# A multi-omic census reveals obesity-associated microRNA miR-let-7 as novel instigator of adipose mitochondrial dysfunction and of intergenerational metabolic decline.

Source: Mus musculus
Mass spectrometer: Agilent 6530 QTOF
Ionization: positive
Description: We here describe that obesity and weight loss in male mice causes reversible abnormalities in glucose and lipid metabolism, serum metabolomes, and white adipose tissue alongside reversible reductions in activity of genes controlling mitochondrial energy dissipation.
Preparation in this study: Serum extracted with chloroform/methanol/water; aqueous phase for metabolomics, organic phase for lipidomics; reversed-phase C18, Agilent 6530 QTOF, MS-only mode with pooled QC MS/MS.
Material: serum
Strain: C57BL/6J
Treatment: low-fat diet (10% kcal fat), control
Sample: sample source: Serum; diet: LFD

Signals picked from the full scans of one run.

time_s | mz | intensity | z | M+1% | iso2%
100 | 90.977 | 9.6e2 | - | - | -
100 | 99.042 | 7.5e2 | - | - | -
100 | 162.073 | 1.1e3 | - | - | -
100 | 184.989 | 9.6e2 | - | - | -
101 | 195.996 | 8.2e2 | - | - | -
101 | 192.124 | 1.8e3 | - | - | -
101 | 924.023 | 1.2e3 | - | - | -
101 | 124.086 | 8.3e2 | - | - | -
101 | 101.077 | 8.1e2 | - | - | -
101 | 107.050 | 2.8e3 | - | - | -
101 | 271.978 | 1.6e3 | - | - | -
101 | 377.107 | 9.1e2 | - | - | -
101 | 105.045 | 8.3e2 | - | - | -
102 | 95.050 | 2.3e3 | - | - | -
102 | 112.052 | 2.1e3 | - | - | -
102 | 147.109 | 2.1e3 | - | - | -
102 | 77.039 | 2.1e3 | - | - | -
102 | 282.007 | 1.9e3 | - | - | -
102 | 568.188 | 1.6e3 | - | - | -
102 | 582.177 | 1.5e3 | - | - | -
102 | 401.103 | 1.3e3 | - | - | -
102 | 120.059 | 1.2e3 | - | - | -
102 | 417.074 | 1.2e3 | - | - | -
102 | 296.064 | 1.1e3 | - | - | -
102 | 583.175 | 9.5e2 | - | - | -
102 | 109.069 | 8.7e2 | - | - | -
102 | 419.316 | 8.4e2 | - | - | -
102 | 156.072 | 8.4e2 | - | - | -
102 | 117.058 | 8.3e2 | - | - | -
102 | 163.064 | 7.5e2 | - | - | -
102 | 280.090 | 3.3e3 | - | - | -
102 | 278.126 | 3.1e3 | - | - | -
102 | 453.048 | 2.4e3 | 1 | 26 | 36
102 | 220.036 | 2.0e3 | - | - | -
102 | 233.112 | 1.8e3 | - | - | -
102 | 363.157 | 1.6e3 | - | - | -
102 | 266.035 | 1.4e3 | - | - | -
102 | 598.148 | 1.2e3 | - | - | -
102 | 227.058 | 9.1e2 | - | - | -
102 | 107.085 | 8.3e2 | - | - | -
102 | 273.974 | 7.2e2 | - | - | -
102 | 258.109 | 1.9e3 | - | - | -
102 | 178.122 | 1.1e3 | - | - | -
102 | 186.077 | 1.1e3 | - | - | -
102 | 103.047 | 1.1e3 | - | - | -
102 | 202.031 | 9.1e2 | - | - | -
103 | 226.046 | 2.5e3 | - | - | -
103 | 195.993 | 7.8e2 | - | - | -
103 | 174.031 | 1.3e3 | - | - | -
103 | 515.110 | 7.5e2 | - | - | -
104 | 353.135 | 3.1e3 | 1 | 26 | -
104 | 130.008 | 2.5e3 | - | - | -
104 | 174.954 | 9.2e2 | - | - | -
104 | 64.103 | 7.2e2 | - | - | -
104 | 159.002 | 1.1e3 | - | - | -
104 | 191.056 | 1.0e3 | - | - | -
104 | 180.989 | 7.4e2 | - | - | -
104 | 133.925 | 7.2e2 | - | - | -
104 | 125.987 | 3.7e3 | - | - | -
105 | 167.013 | 1.8e3 | - | - | -
105 | 305.098 | 1.3e3 | - | - | -
105 | 103.040 | 1.3e3 | - | - | -
105 | 151.037 | 1.2e3 | - | - | -
105 | 130.526 | 7.5e2 | - | - | -
105 | 102.014 | 2.9e3 | - | - | -
105 | 228.086 | 1.6e3 | - | - | -
105 | 208.064 | 1.6e3 | - | - | -
105 | 206.102 | 1.3e3 | - | - | -
105 | 142.957 | 1.1e3 | - | - | -
105 | 327.082 | 1.1e3 | - | - | -
105 | 215.019 | 9.8e2 | - | - | -
105 | 122.963 | 9.5e2 | - | - | -
105 | 205.123 | 8.8e2 | - | - | -
105 | 158.963 | 2.4e3 | - | - | -
105 | 97.969 | 2.1e3 | - | - | -
105 | 148.061 | 9.2e2 | - | - | -
105 | 139.965 | 7.8e2 | - | - | -
106 | 131.930 | 1.8e3 | - | - | -
106 | 144.061 | 1.3e3 | - | - | -
106 | 175.115 | 9.3e2 | - | - | -
106 | 223.988 | 8.4e2 | - | - | -
106 | 230.157 | 8.3e2 | - | - | -
106 | 371.605 | 7.9e2 | - | - | -
106 | 119.088 | 7.5e2 | - | - | -
106 | 89.508 | 3.7e3 | - | - | -
106 | 81.521 | 2.9e3 | - | - | -
106 | 194.119 | 2.3e3 | - | - | -
106 | 179.991 | 2.0e3 | - | - | -
106 | 221.092 | 1.8e3 | - | - | -
106 | 174.957 | 1.3e3 | - | - | -
106 | 174.035 | 1.1e3 | - | - | -
106 | 116.976 | 1.1e3 | - | - | -
106 | 147.111 | 1.2e3 | - | - | -
106 | 183.992 | 8.5e2 | - | - | -
106 | 146.075 | 7.7e2 | - | - | -
106 | 68.994 | 7.6e2 | - | - | -
107 | 178.121 | 1.1e3 | - | - | -
107 | 186.073 | 9.4e2 | - | - | -
107 | 154.970 | 8.9e2 | - | - | -
107 | 61.008 | 1.9e3 | - | - | -
107 | 188.093 | 1.6e3 | - | - | -
107 | 84.960 | 9.5e2 | - | - | -
107 | 195.994 | 9.4e2 | - | - | -
107 | 130.967 | 7.5e2 | - | - | -
108 | 419.312 | 8.2e2 | - | - | -
108 | 271.091 | 8.2e2 | - | - | -
109 | 302.047 | 1.4e3 | - | - | -
109 | 281.027 | 1.3e3 | - | - | -
109 | 69.070 | 1.1e3 | - | - | -
109 | 87.176 | 9.9e2 | - | - | -
109 | 405.183 | 9.9e2 | - | - | -
109 | 397.059 | 7.9e2 | - | - | -
109 | 479.106 | 7.1e2 | - | - | -
109 | 154.084 | 4.1e3 | - | - | -
109 | 288.076 | 2.6e3 | 1 | 22 | -
109 | 304.048 | 2.6e3 | - | - | -
109 | 176.067 | 1.9e3 | - | - | -
109 | 435.142 | 1.3e3 | - | - | -
109 | 353.094 | 1.3e3 | - | - | -
109 | 427.161 | 1.2e3 | - | - | -
109 | 175.123 | 1.1e3 | - | - | -
109 | 428.082 | 9.2e2 | - | - | -
109 | 174.952 | 8.9e2 | - | - | -
109 | 406.110 | 7.4e2 | - | - | -
109 | 418.250 | 7.3e2 | - | - | -
109 | 392.111 | 1.9e3 | - | - | -
109 | 393.036 | 1.8e3 | - | - | -
109 | 326.029 | 1.7e3 | - | - | -
109 | 259.029 | 1.5e3 | - | - | -
109 | 337.045 | 8.4e2 | - | - | -
110 | 379.045 | 3.5e3 | 1 | 18 | -
110 | 322.108 | 3.5e3 | - | - | -
110 | 141.015 | 2.7e3 | - | - | -
110 | 55.019 | 1.3e3 | - | - | -
110 | 353.021 | 1.1e3 | - | - | -
110 | 211.983 | 9.6e2 | - | - | -
110 | 408.005 | 7.6e2 | - | - | -
110 | 119.035 | 2.3e3 | - | - | -
110 | 198.007 | 2.3e3 | - | - | -
110 | 73.029 | 1.4e3 | - | - | -
110 | 111.014 | 1.1e3 | - | - | -
110 | 184.983 | 9.9e2 | - | - | -
110 | 312.966 | 9.4e2 | - | - | -
110 | 280.030 | 9.1e2 | - | - | -
110 | 290.984 | 8.9e2 | - | - | -
110 | 123.056 | 8.5e2 | - | - | -
110 | 296.991 | 1.2e3 | - | - | -
110 | 90.505 | 1.2e3 | - | - | -
110 | 212.985 | 8.3e2 | - | - | -
110 | 223.993 | 7.4e2 | - | - | -
111 | 170.089 | 9.9e2 | - | - | -
111 | 103.038 | 1.1e3 | - | - | -
111 | 130.084 | 8.3e2 | - | - | -
111 | 230.987 | 8.0e2 | - | - | -
111 | 76.040 | 7.3e2 | - | - | -
111 | 230.024 | 2.5e3 | - | - | -
111 | 238.984 | 9.8e2 | - | - | -
112 | 188.998 | 1.8e3 | - | - | -
112 | 202.085 | 7.9e2 | - | - | -
112 | 202.028 | 7.4e2 | - | - | -
112 | 154.970 | 7.0e2 | - | - | -
112 | 456.234 | 1.4e3 | - | - | -
112 | 292.119 | 1.2e3 | - | - | -
112 | 262.130 | 9.6e2 | - | - | -
112 | 195.992 | 8.3e2 | - | - | -
112 | 419.318 | 7.4e2 | - | - | -
112 | 263.072 | 7.0e2 | - | - | -
112 | 129.066 | 3.4e3 | - | - | -
112 | 158.963 | 2.3e3 | - | - | -
112 | 348.142 | 1.7e3 | - | - | -
112 | 184.986 | 7.3e2 | - | - | -
113 | 361.137 | 3.4e3 | 1 | 21 | -
113 | 90.055 | 2.0e3 | - | - | -
113 | 130.008 | 2.0e3 | - | - | -
113 | 233.026 | 9.1e2 | - | - | -
113 | 316.136 | 2.4e3 | - | - | -
113 | 102.016 | 2.0e3 | - | - | -
113 | 304.104 | 1.3e3 | - | - | -
113 | 185.035 | 9.5e2 | - | - | -
113 | 148.082 | 7.1e2 | - | - | -
113 | 174.035 | 7.1e2 | - | - | -
113 | 154.050 | 2.3e3 | - | - | -
113 | 119.086 | 9.2e2 | - | - | -
113 | 84.960 | 7.1e2 | - | - | -
113 | 150.056 | 6.9e2 | - | - | -
114 | 269.236 | 1.5e3 | - | - | -
114 | 224.128 | 1.2e3 | - | - | -
114 | 261.029 | 1.0e3 | - | - | -
114 | 146.076 | 7.0e2 | - | - | -
114 | 216.045 | 1.3e3 | - | - | -
114 | 307.081 | 7.8e2 | - | - | -
115 | 127.037 | 3.6e3 | - | - | -
115 | 247.048 | 3.0e3 | - | - | -
115 | 182.030 | 2.9e3 | - | - | -
115 | 145.050 | 2.7e3 | - | - | -
115 | 189.009 | 2.5e3 | - | - | -
115 | 351.090 | 2.3e3 | - | - | -
115 | 291.086 | 9.5e2 | - | - | -
115 | 165.055 | 7.6e2 | - | - | -
115 | 282.030 | 7.5e2 | - | - | -
